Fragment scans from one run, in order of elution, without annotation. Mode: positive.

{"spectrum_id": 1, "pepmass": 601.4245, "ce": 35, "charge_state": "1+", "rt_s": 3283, "mz": [509.338, 583.437, 508.586, 221.129, 582.387, 223.272, 581.338, 391.360, 209.222, 545.380, 377.311, 443.425, 247.116, 393.295, 379.304, 563.412, 507.555, 564.618], "int": [100, 71, 41, 30, 29, 25, 20, 14, 12, 11, 10, 10, 9, 9, 9, 9, 8, 8]}

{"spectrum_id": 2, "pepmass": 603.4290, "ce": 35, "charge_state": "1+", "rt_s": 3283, "mz": [511.453, 583.456, 585.549, 223.196, 379.189, 584.589, 393.387, 391.384, 565.484, 445.428, 209.198, 433.451, 582.579, 301.255, 367.347, 419.407, 221.021, 289.285], "int": [100, 39, 35, 34, 15, 14, 12, 11, 11, 10, 10, 10, 9, 8, 8, 8, 7, 6]}

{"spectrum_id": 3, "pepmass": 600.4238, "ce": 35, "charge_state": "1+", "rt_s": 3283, "mz": [582.419, 508.339, 507.571, 221.125, 581.534, 222.169, 392.332, 564.479, 378.376, 391.304, 432.396, 247.103, 365.234, 544.382, 420.382, 542.380, 377.264, 286.159], "int": [100, 78, 45, 33, 23, 14, 13, 12, 10, 10, 9, 9, 8, 8, 7, 7, 7, 7]}

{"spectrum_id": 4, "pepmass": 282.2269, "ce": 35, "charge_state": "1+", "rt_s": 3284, "mz": [134.100, 211.150, 210.189, 135.153, 212.134, 170.035], "int": [100, 36, 14, 9, 6, 5]}

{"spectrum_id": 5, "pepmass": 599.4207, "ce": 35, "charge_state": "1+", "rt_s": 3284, "mz": [507.289, 581.474, 221.232, 391.307, 563.377, 431.290, 377.358, 299.179, 441.383, 365.393, 371.186, 281.305, 209.193, 223.247, 417.346, 387.371, 489.297, 313.359], "int": [100, 71, 39, 19, 16, 14, 12, 10, 8, 8, 8, 8, 8, 7, 7, 7, 6, 6]}

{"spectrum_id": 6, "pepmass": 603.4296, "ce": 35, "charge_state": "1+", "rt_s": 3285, "mz": [511.354, 585.453, 583.438, 223.223, 510.486, 584.427, 379.257, 393.355, 391.379, 509.510, 582.541, 235.235, 419.337, 421.419, 565.528, 445.350, 249.245, 433.369], "int": [100, 40, 40, 33, 20, 15, 14, 12, 11, 10, 9, 9, 9, 9, 9, 8, 7, 7]}

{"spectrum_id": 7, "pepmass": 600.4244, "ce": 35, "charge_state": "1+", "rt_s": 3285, "mz": [582.448, 508.363, 507.518, 581.626, 221.056, 564.379, 392.326, 222.188, 420.412, 441.833, 365.346, 378.277, 391.258, 209.260, 542.448, 544.398, 377.357, 432.339], "int": [100, 71, 38, 38, 30, 17, 14, 12, 10, 10, 10, 9, 9, 8, 8, 8, 8, 8]}

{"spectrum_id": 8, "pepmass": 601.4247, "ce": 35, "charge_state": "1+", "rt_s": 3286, "mz": [509.350, 581.376, 221.174, 582.445, 507.357, 583.447, 508.345, 431.361, 223.245, 209.255, 563.468, 377.325, 365.317, 443.389, 584.485, 419.404, 233.208, 247.203], "int": [100, 66, 59, 59, 50, 49, 36, 25, 25, 20, 19, 18, 17, 16, 16, 15, 14, 14]}

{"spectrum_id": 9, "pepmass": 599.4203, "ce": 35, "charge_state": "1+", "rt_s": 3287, "mz": [507.370, 581.382, 221.196, 431.313, 377.242, 563.391, 391.440, 209.176, 281.246, 441.405, 299.250, 249.294, 365.397, 373.285, 543.323, 387.286, 371.282, 247.278], "int": [100, 79, 42, 17, 16, 16, 15, 10, 9, 9, 9, 8, 8, 7, 7, 7, 7, 7]}

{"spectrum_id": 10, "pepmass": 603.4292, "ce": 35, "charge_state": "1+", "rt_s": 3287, "mz": [511.364, 583.456, 585.560, 223.163, 510.590, 584.548, 393.339, 565.396, 433.347, 379.304, 582.711, 209.257, 367.336, 509.392, 445.384, 221.237, 366.320, 315.229], "int": [100, 48, 41, 39, 33, 24, 16, 16, 16, 15, 13, 12, 10, 10, 9, 9, 9, 8]}

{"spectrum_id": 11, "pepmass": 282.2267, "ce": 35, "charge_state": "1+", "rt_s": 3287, "mz": [134.072, 211.141, 210.144, 170.149, 135.156, 106.129], "int": [100, 40, 17, 6, 2, 2]}

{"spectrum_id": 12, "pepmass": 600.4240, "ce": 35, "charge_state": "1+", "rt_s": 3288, "mz": [582.448, 508.353, 581.587, 507.261, 221.105, 564.404, 378.254, 377.122, 392.364, 365.383, 391.284, 432.294, 281.049, 222.218, 374.443, 420.349, 247.166, 373.404], "int": [100, 98, 56, 37, 36, 18, 14, 14, 13, 13, 12, 11, 10, 10, 10, 9, 8, 8]}

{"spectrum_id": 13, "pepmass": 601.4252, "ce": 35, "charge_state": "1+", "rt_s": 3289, "mz": [509.415, 581.416, 507.403, 582.483, 508.429, 221.152, 583.428, 223.195, 209.252, 377.274, 563.402, 287.300, 391.318, 299.209, 365.243, 510.404, 584.471, 419.482], "int": [100, 86, 65, 61, 56, 54, 51, 29, 27, 25, 24, 21, 20, 20, 18, 18, 17, 17]}

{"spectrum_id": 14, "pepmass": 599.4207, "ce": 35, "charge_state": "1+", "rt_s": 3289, "mz": [507.366, 581.394, 221.152, 431.350, 563.383, 391.349, 377.280, 299.294, 365.297, 419.231, 209.216, 541.423, 441.373, 281.258, 387.358, 207.020, 247.276, 235.222], "int": [100, 82, 38, 18, 17, 17, 16, 11, 11, 10, 9, 9, 9, 8, 7, 7, 7, 6]}

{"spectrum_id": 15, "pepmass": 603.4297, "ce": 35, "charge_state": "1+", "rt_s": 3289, "mz": [511.411, 585.414, 583.482, 584.392, 223.151, 393.318, 582.609, 379.328, 565.430, 445.340, 433.347, 367.328, 249.186, 301.247, 545.354, 421.389, 509.290, 366.316], "int": [100, 56, 49, 43, 37, 20, 17, 17, 17, 16, 14, 12, 11, 11, 11, 10, 10, 10]}

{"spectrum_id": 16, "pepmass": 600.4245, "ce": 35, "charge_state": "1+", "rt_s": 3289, "mz": [582.481, 508.334, 507.298, 221.213, 564.458, 581.421, 378.315, 432.370, 222.107, 392.311, 365.325, 544.341, 542.500, 442.364, 286.327, 431.401, 420.346, 209.158], "int": [100, 90, 32, 26, 21, 20, 14, 13, 13, 10, 10, 9, 9, 8, 8, 8, 8, 8]}

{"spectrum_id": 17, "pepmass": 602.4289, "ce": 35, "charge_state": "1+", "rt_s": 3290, "mz": [510.313, 584.499, 509.330, 583.713, 582.436, 223.277, 444.196, 221.239, 222.196, 564.504, 224.194, 377.314, 281.186, 546.400, 378.401, 263.215, 374.340, 432.388], "int": [100, 75, 36, 26, 25, 15, 14, 14, 12, 12, 9, 8, 8, 8, 8, 8, 8, 8]}

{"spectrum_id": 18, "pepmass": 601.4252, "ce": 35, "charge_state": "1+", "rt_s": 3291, "mz": [581.404, 509.342, 507.397, 583.460, 508.498, 221.165, 582.406, 391.310, 431.374, 223.232, 563.500, 584.466, 299.130, 377.464, 365.381, 209.186, 233.193, 379.338], "int": [100, 90, 81, 65, 59, 58, 58, 31, 27, 26, 22, 22, 22, 21, 21, 18, 16, 16]}

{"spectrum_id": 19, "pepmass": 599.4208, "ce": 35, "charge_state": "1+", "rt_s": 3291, "mz": [507.373, 581.405, 221.193, 391.330, 377.210, 431.369, 563.462, 299.235, 365.346, 209.209, 441.325, 247.204, 419.435, 281.300, 273.322, 489.414, 203.250, 493.344], "int": [100, 85, 41, 20, 17, 15, 14, 14, 13, 10, 10, 8, 7, 7, 7, 7, 7, 7]}

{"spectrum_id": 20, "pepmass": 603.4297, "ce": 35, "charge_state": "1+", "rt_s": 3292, "mz": [511.371, 585.427, 510.542, 583.509, 584.393, 223.263, 379.285, 221.179, 582.618, 393.336, 565.502, 367.258, 445.338, 391.200, 209.181, 509.370, 235.290, 433.407], "int": [100, 50, 46, 41, 34, 31, 15, 13, 13, 12, 11, 11, 11, 11, 11, 10, 10, 10]}

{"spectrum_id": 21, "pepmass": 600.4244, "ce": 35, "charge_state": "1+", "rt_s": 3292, "mz": [582.445, 508.395, 581.471, 507.316, 221.181, 392.280, 564.308, 377.338, 222.129, 378.349, 391.338, 365.239, 542.363, 490.460, 233.095, 543.460, 431.396, 209.259], "int": [100, 91, 45, 40, 25, 15, 15, 13, 12, 9, 9, 8, 8, 8, 8, 7, 7, 7]}

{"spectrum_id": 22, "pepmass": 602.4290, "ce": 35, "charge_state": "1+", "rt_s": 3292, "mz": [510.330, 584.394, 509.236, 583.378, 582.447, 223.225, 444.300, 221.239, 392.245, 432.348, 564.505, 222.170, 544.208, 224.187, 379.260, 581.710, 365.312, 522.296], "int": [100, 90, 52, 27, 25, 17, 16, 13, 12, 12, 12, 11, 10, 10, 9, 9, 9, 8]}

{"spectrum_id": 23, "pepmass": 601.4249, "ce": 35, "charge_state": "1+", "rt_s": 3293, "mz": [509.411, 581.390, 507.346, 583.368, 221.154, 508.430, 582.416, 223.160, 391.198, 584.404, 431.316, 510.471, 377.338, 563.382, 520.366, 209.264, 443.153, 365.374], "int": [100, 86, 71, 60, 57, 49, 47, 28, 26, 22, 20, 19, 19, 19, 18, 17, 17, 16]}

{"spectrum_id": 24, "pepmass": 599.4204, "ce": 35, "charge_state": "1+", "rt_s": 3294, "mz": [507.403, 581.394, 221.143, 563.466, 299.260, 441.362, 431.305, 281.263, 541.517, 365.317, 377.372, 419.375, 209.202, 247.164, 287.328, 493.368, 373.340, 207.115], "int": [100, 79, 30, 17, 11, 10, 9, 8, 8, 8, 7, 7, 7, 7, 6, 6, 6, 6]}

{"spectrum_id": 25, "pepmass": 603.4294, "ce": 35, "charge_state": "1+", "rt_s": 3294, "mz": [511.392, 585.517, 583.402, 510.506, 584.582, 223.210, 379.310, 565.327, 209.175, 393.339, 509.313, 315.355, 433.269, 301.296, 445.340, 367.195, 225.250, 582.463], "int": [100, 41, 40, 28, 27, 27, 15, 11, 10, 10, 8, 8, 8, 7, 7, 7, 7, 7]}

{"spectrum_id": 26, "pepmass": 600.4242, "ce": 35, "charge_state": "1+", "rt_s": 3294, "mz": [508.438, 582.392, 507.493, 221.182, 581.384, 564.436, 378.387, 222.130, 391.347, 392.234, 365.278, 520.073, 442.395, 366.277, 432.303, 209.194, 377.321, 389.459], "int": [100, 88, 31, 28, 27, 20, 13, 11, 11, 11, 10, 10, 9, 9, 8, 8, 8, 8]}

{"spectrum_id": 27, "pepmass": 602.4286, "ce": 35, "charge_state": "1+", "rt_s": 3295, "mz": [510.418, 584.450, 509.581, 583.390, 582.397, 223.216, 221.211, 222.257, 566.546, 581.514, 443.350, 522.350, 224.279, 564.467, 444.356, 391.404, 380.274, 393.342], "int": [100, 84, 58, 30, 28, 18, 17, 13, 10, 10, 10, 9, 9, 8, 8, 8, 8, 7]}

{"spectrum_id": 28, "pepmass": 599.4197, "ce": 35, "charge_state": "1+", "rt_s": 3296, "mz": [507.299, 581.386, 221.215, 508.396, 582.454, 391.384, 377.159, 563.408, 431.356, 365.281, 299.279, 441.453, 209.156, 233.172, 373.224, 419.335, 207.246, 364.202], "int": [100, 65, 39, 26, 24, 18, 16, 15, 15, 11, 11, 9, 9, 9, 7, 7, 7, 7]}

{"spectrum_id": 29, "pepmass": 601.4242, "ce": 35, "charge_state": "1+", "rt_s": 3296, "mz": [509.373, 583.421, 508.550, 221.159, 582.421, 223.221, 581.433, 391.172, 377.282, 443.408, 565.456, 433.439, 365.288, 249.230, 393.307, 209.039, 235.248, 545.350], "int": [100, 54, 30, 20, 19, 18, 16, 15, 10, 10, 9, 8, 8, 8, 7, 7, 7, 7]}

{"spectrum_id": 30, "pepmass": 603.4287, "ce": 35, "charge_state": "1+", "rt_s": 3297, "mz": [511.374, 585.477, 583.284, 223.271, 510.481, 584.391, 393.236, 565.242, 379.350, 445.423, 209.181, 367.250, 315.330, 221.246, 421.339, 433.422, 509.297, 301.232], "int": [100, 41, 39, 26, 18, 13, 12, 11, 8, 8, 8, 7, 6, 6, 6, 6, 6, 6]}

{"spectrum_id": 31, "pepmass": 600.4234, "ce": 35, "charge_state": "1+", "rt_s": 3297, "mz": [508.384, 582.448, 507.445, 581.424, 221.197, 564.454, 222.205, 377.065, 392.323, 378.373, 442.431, 419.292, 563.566, 441.448, 247.218, 391.289, 209.192, 299.248], "int": [100, 80, 62, 44, 28, 17, 15, 14, 13, 10, 10, 9, 9, 9, 8, 8, 8, 8]}

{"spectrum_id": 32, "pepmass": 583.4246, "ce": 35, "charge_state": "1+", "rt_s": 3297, "mz": [491.478, 565.536, 221.219, 425.473, 564.921, 547.454, 477.430, 375.420, 207.044, 377.288, 399.247, 275.300, 385.326, 209.160, 247.165, 235.292, 527.279, 261.308], "int": [100, 45, 20, 11, 9, 8, 7, 5, 5, 5, 4, 4, 4, 4, 4, 3, 3, 3]}

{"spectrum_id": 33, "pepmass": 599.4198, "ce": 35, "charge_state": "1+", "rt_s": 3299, "mz": [507.331, 581.395, 221.090, 582.425, 508.398, 377.225, 563.365, 441.260, 209.181, 431.347, 493.281, 247.250, 233.276, 387.357, 207.264, 287.316, 390.910, 223.221], "int": [100, 45, 33, 21, 18, 11, 11, 7, 7, 7, 7, 6, 6, 6, 5, 5, 4, 4]}

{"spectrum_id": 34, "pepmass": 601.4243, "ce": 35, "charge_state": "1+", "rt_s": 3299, "mz": [509.376, 583.407, 508.545, 582.415, 581.419, 221.172, 223.250, 443.425, 209.245, 365.250, 393.354, 379.252, 507.417, 564.648, 565.593, 299.254, 391.362, 563.395], "int": [100, 57, 43, 28, 20, 18, 14, 9, 8, 8, 7, 7, 7, 6, 6, 6, 6, 6]}

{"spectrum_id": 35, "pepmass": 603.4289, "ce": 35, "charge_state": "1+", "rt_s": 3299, "mz": [511.453, 583.415, 510.573, 585.446, 223.138, 584.350, 445.294, 565.424, 366.349, 209.223, 509.530, 221.281, 393.311, 379.310, 419.308, 301.346, 421.479, 582.361], "int": [100, 33, 31, 31, 20, 17, 12, 8, 8, 8, 7, 7, 7, 7, 7, 6, 5, 5]}

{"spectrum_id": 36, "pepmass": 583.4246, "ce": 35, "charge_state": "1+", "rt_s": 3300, "mz": [491.342, 565.359, 221.128, 425.415, 375.315, 477.292, 547.495, 377.298, 209.242, 385.204, 509.346, 399.374, 247.081, 301.298, 527.449, 175.181, 207.170, 349.268], "int": [100, 41, 17, 10, 7, 6, 6, 5, 5, 5, 5, 4, 4, 3, 3, 3, 3, 3]}

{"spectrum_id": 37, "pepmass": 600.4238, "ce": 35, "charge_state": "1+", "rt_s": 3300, "mz": [508.429, 582.414, 507.293, 581.406, 221.110, 564.439, 222.241, 392.331, 420.374, 377.355, 378.330, 442.371, 233.173, 299.201, 544.283, 364.667, 391.322, 209.220], "int": [100, 85, 38, 27, 22, 16, 10, 9, 8, 8, 7, 7, 7, 7, 7, 6, 6, 6]}

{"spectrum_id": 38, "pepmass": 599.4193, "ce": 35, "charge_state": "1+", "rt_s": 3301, "mz": [507.322, 581.379, 221.100, 508.349, 582.451, 391.297, 563.414, 493.346, 377.371, 441.457, 299.238, 233.170, 364.450, 373.323, 203.203, 387.255, 287.282, 431.362], "int": [100, 44, 25, 18, 17, 8, 8, 7, 7, 7, 7, 6, 5, 5, 5, 5, 4, 4]}

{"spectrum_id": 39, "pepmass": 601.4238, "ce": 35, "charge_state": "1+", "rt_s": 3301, "mz": [509.392, 583.354, 508.554, 582.419, 581.456, 221.193, 223.163, 443.340, 565.463, 563.350, 495.485, 507.440, 379.286, 209.247, 391.384, 545.436, 373.374, 235.293], "int": [100, 47, 29, 20, 14, 14, 13, 8, 6, 6, 6, 5, 5, 5, 5, 5, 5, 5]}

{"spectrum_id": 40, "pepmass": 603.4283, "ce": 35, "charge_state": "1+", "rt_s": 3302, "mz": [511.370, 583.406, 585.431, 510.336, 223.206, 584.405, 509.425, 565.414, 445.359, 393.280, 209.150, 582.545, 379.317, 366.347, 419.335, 301.231, 221.279, 367.270], "int": [100, 26, 26, 20, 15, 13, 8, 8, 7, 7, 6, 6, 6, 5, 4, 4, 4, 4]}

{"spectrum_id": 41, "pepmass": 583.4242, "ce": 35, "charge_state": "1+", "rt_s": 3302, "mz": [491.382, 565.370, 221.141, 425.344, 377.366, 477.256, 385.289, 375.383, 399.408, 547.315, 357.251, 275.293, 364.405, 443.320, 273.258, 209.150, 359.280, 247.174], "int": [100, 36, 17, 11, 6, 5, 5, 5, 5, 5, 4, 3, 3, 3, 3, 3, 3, 3]}

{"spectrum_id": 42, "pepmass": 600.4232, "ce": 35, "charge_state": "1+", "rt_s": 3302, "mz": [508.293, 582.458, 507.346, 581.341, 221.205, 564.500, 392.375, 442.318, 222.225, 378.375, 364.360, 209.186, 563.725, 391.466, 546.455, 232.959, 526.428, 420.337], "int": [100, 79, 32, 20, 19, 11, 9, 7, 7, 6, 6, 6, 5, 5, 5, 4, 4, 4]}

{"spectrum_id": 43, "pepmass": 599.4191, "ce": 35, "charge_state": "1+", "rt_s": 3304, "mz": [507.360, 581.378, 508.384, 221.182, 582.408, 441.389, 563.443, 391.401, 377.245, 364.452, 493.346, 299.228, 431.357, 247.165, 401.336, 287.238, 365.320, 387.213], "int": [100, 38, 29, 28, 17, 11, 9, 8, 7, 7, 6, 6, 6, 4, 4, 4, 3, 3]}

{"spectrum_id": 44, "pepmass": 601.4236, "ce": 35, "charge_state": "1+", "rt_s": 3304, "mz": [509.378, 583.445, 508.564, 582.447, 221.135, 581.327, 223.156, 377.289, 443.368, 507.444, 565.369, 391.309, 365.363, 417.341, 299.351, 393.329, 563.424, 379.252], "int": [100, 40, 30, 17, 15, 11, 9, 7, 6, 5, 5, 5, 5, 5, 5, 4, 4, 4]}

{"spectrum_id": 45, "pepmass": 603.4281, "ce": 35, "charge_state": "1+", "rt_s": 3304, "mz": [511.376, 510.420, 583.394, 584.530, 585.407, 223.183, 509.382, 445.392, 565.365, 582.369, 393.277, 379.241, 221.163, 419.317, 209.218, 225.149, 497.379, 235.150], "int": [100, 29, 29, 25, 24, 15, 8, 7, 6, 6, 6, 6, 5, 5, 4, 4, 4, 4]}

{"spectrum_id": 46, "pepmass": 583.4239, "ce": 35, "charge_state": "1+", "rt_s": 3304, "mz": [491.344, 565.437, 221.199, 425.331, 377.321, 477.406, 547.323, 385.409, 375.298, 209.232, 399.307, 364.298, 235.044, 249.208, 207.200, 357.363, 359.297, 443.324], "int": [100, 33, 15, 11, 6, 6, 4, 4, 4, 4, 4, 4, 4, 3, 3, 3, 3, 3]}

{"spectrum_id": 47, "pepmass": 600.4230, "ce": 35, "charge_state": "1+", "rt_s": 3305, "mz": [508.432, 582.454, 507.365, 581.415, 221.103, 564.450, 377.318, 391.432, 563.431, 222.173, 365.352, 442.342, 378.459, 544.516, 352.288, 392.297, 207.206, 419.335], "int": [100, 74, 60, 53, 22, 15, 10, 10, 9, 8, 7, 7, 6, 6, 6, 5, 5, 5]}

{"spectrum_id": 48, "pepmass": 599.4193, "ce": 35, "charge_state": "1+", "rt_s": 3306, "mz": [507.351, 581.401, 508.361, 221.230, 582.387, 391.256, 563.372, 441.320, 209.149, 493.354, 377.268, 207.146, 431.228, 364.298, 233.166, 564.428, 247.231, 287.269], "int": [100, 49, 25, 22, 13, 10, 9, 9, 6, 6, 5, 5, 4, 4, 4, 4, 4, 4]}

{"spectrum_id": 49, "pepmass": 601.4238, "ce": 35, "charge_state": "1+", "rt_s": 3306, "mz": [509.401, 583.515, 508.611, 223.084, 581.380, 221.076, 443.414, 582.399, 377.381, 391.284, 495.420, 365.254, 393.336, 507.385, 207.243, 563.455, 417.469, 299.207], "int": [100, 36, 15, 13, 12, 11, 10, 6, 6, 5, 5, 5, 5, 5, 5, 4, 4, 4]}

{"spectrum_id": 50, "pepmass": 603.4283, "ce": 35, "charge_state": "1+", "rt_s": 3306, "mz": [511.399, 585.498, 510.598, 583.447, 223.202, 584.422, 565.405, 582.698, 445.353, 209.111, 509.608, 379.332, 393.417, 419.401, 367.310, 289.238, 361.102, 366.354], "int": [100, 25, 21, 20, 13, 10, 7, 7, 6, 6, 6, 6, 5, 4, 4, 4, 4, 4]}

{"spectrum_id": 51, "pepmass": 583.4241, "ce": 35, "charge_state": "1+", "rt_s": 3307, "mz": [491.350, 565.368, 221.143, 425.413, 477.349, 547.323, 375.195, 385.359, 377.299, 364.287, 399.323, 235.282, 357.332, 209.171, 527.441, 311.154, 249.226, 261.198], "int": [100, 39, 15, 12, 8, 6, 6, 6, 5, 4, 4, 4, 4, 3, 3, 3, 3, 3]}

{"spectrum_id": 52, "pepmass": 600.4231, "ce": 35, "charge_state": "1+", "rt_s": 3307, "mz": [508.338, 582.456, 507.334, 581.424, 221.101, 564.311, 377.293, 378.257, 391.361, 209.194, 392.340, 563.366, 441.500, 442.379, 287.306, 365.347, 233.244, 203.202], "int": [100, 86, 62, 57, 29, 14, 10, 9, 9, 8, 8, 8, 8, 7, 6, 6, 6, 5]}

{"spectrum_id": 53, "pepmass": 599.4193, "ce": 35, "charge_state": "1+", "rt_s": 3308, "mz": [507.347, 581.435, 221.266, 508.463, 582.394, 391.353, 299.296, 563.350, 365.298, 209.179, 377.191, 441.375, 233.132, 281.151, 203.213, 287.253, 431.394, 415.320], "int": [100, 40, 23, 22, 11, 9, 7, 7, 6, 6, 6, 6, 5, 5, 4, 4, 4, 4]}

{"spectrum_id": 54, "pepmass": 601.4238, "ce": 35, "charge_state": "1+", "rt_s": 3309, "mz": [509.417, 583.552, 508.348, 582.570, 581.378, 221.189, 223.151, 443.317, 379.265, 565.402, 507.374, 209.169, 391.346, 281.320, 563.369, 545.532, 495.347, 365.247], "int": [100, 37, 22, 22, 13, 13, 10, 9, 5, 5, 5, 5, 5, 5, 4, 4, 4, 4]}

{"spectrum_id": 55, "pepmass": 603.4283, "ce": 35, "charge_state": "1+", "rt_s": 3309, "mz": [511.444, 510.559, 585.388, 583.474, 223.211, 584.400, 509.464, 393.281, 379.367, 445.347, 565.394, 221.203, 419.383, 209.208, 497.310, 249.291, 366.364, 582.445], "int": [100, 31, 28, 28, 18, 14, 8, 8, 8, 8, 7, 6, 6, 5, 5, 4, 4, 4]}

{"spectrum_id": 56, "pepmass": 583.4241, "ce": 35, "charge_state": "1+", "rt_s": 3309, "mz": [491.329, 565.407, 221.159, 425.382, 377.424, 375.321, 547.514, 477.266, 385.301, 399.396, 209.220, 357.247, 261.269, 223.192, 403.137, 273.297, 247.301, 527.274], "int": [100, 44, 17, 11, 7, 6, 5, 5, 5, 5, 4, 3, 3, 3, 3, 3, 3, 3]}

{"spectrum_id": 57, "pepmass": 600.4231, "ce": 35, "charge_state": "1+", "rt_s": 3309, "mz": [508.346, 582.422, 507.326, 581.407, 221.135, 564.489, 377.283, 233.226, 520.241, 563.547, 209.110, 222.268, 365.333, 378.428, 391.443, 392.435, 441.354, 442.366], "int": [100, 79, 51, 41, 18, 11, 9, 8, 7, 7, 6, 6, 6, 6, 6, 6, 6, 6]}

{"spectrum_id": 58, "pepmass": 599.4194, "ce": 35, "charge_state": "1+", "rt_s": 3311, "mz": [507.352, 581.390, 508.478, 221.163, 582.339, 391.294, 441.345, 563.372, 377.219, 299.310, 365.316, 489.305, 209.217, 401.398, 281.306, 233.169, 431.439, 493.324], "int": [100, 43, 27, 25, 13, 10, 8, 8, 7, 6, 5, 5, 5, 4, 4, 4, 4, 4]}

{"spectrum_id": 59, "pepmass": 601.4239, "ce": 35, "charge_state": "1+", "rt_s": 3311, "mz": [509.424, 583.473, 508.536, 581.467, 582.410, 221.239, 507.605, 223.209, 443.305, 377.315, 379.306, 417.303, 565.344, 393.308, 391.361, 545.301, 563.459, 209.200], "int": [100, 44, 22, 16, 16, 12, 12, 12, 9, 6, 6, 6, 6, 6, 5, 5, 5, 5]}

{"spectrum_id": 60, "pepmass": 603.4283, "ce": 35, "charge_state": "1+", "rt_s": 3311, "mz": [511.347, 585.367, 583.436, 510.556, 223.203, 565.302, 584.418, 379.416, 445.474, 393.261, 235.194, 419.360, 497.414, 221.224, 366.320, 237.267, 547.362, 301.300], "int": [100, 32, 29, 21, 16, 12, 9, 8, 8, 7, 6, 5, 5, 5, 4, 4, 4, 4]}

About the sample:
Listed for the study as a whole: Physcomitrium patens, blank sample
Acquired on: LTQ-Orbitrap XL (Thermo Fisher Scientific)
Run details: organism: Physcomitrium patens; tissue: gametophore; treatment: 18O treatment; strain: Gransden
Study: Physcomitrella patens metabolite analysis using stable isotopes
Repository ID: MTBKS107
